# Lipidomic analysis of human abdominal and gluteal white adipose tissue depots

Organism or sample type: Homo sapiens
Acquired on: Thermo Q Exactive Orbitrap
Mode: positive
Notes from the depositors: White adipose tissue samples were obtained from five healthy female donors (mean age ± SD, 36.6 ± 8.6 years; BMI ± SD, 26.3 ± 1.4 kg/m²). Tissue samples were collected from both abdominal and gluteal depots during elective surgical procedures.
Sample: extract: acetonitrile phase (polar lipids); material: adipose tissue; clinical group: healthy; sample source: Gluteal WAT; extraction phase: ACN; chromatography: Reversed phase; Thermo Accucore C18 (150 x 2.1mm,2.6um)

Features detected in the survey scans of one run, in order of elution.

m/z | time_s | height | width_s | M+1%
642.5322 | 11 | 2.3e4 | 16 | -
504.7998 | 19 | 1.9e4 | 16 | -
296.8645 | 19 | 1.8e4 | 19 | -
834.6161 | 19 | 1.8e4 | 21 | -
340.9321 | 22 | 1.7e4 | 16 | -
336.1294 | 25 | 2.4e4 | 19 | -
544.4245 | 25 | 2.2e4 | 16 | -
334.2230 | 25 | 1.9e4 | 24 | -
497.4253 | 27 | 2.5e4 | 27 | -
292.8641 | 27 | 1.8e4 | 29 | -
645.4677 | 30 | 3.0e4 | 27 | -
518.4335 | 30 | 1.9e4 | 21 | -
290.2848 | 33 | 2.3e4 | 32 | -
580.9193 | 33 | 2.1e4 | 19 | -
282.2798 | 33 | 1.7e4 | 24 | -
303.9393 | 33 | 1.7e4 | 19 | -
370.1292 | 33 | 1.6e4 | 24 | -
452.2348 | 35 | 2.5e4 | 29 | -
316.8700 | 35 | 2.3e4 | 11 | -
299.1858 | 35 | 2.3e4 | 16 | -
411.1727 | 35 | 2.1e4 | 32 | -
532.3858 | 38 | 2.3e4 | 21 | -
556.8012 | 38 | 2.3e4 | 16 | -
667.4807 | 40 | 2.6e4 | 24 | -
703.5405 | 40 | 2.1e4 | 13 | -
294.8676 | 40 | 2.1e4 | 35 | -
374.2538 | 46 | 5.5e5 | 10 | -
564.3598 | 46 | 5.2e5 | 10 | -
460.2908 | 46 | 3.9e5 | 10 | -
294.9393 | 46 | 3.7e5 | 8 | -
608.3861 | 46 | 3.5e5 | 10 | -
344.2437 | 46 | 2.4e5 | 16 | -
267.1711 | 46 | 2.2e5 | 13 | -
328.2482 | 46 | 2.2e5 | 24 | -
274.2014 | 46 | 2.1e5 | 10 | -
286.2017 | 48 | 5.8e5 | 10 | -
284.1861 | 48 | 4.5e5 | 8 | -
483.3436 | 48 | 4.2e5 | 10 | -
298.2017 | 48 | 4.2e5 | 13 | -
327.2016 | 48 | 3.3e5 | 8 | -
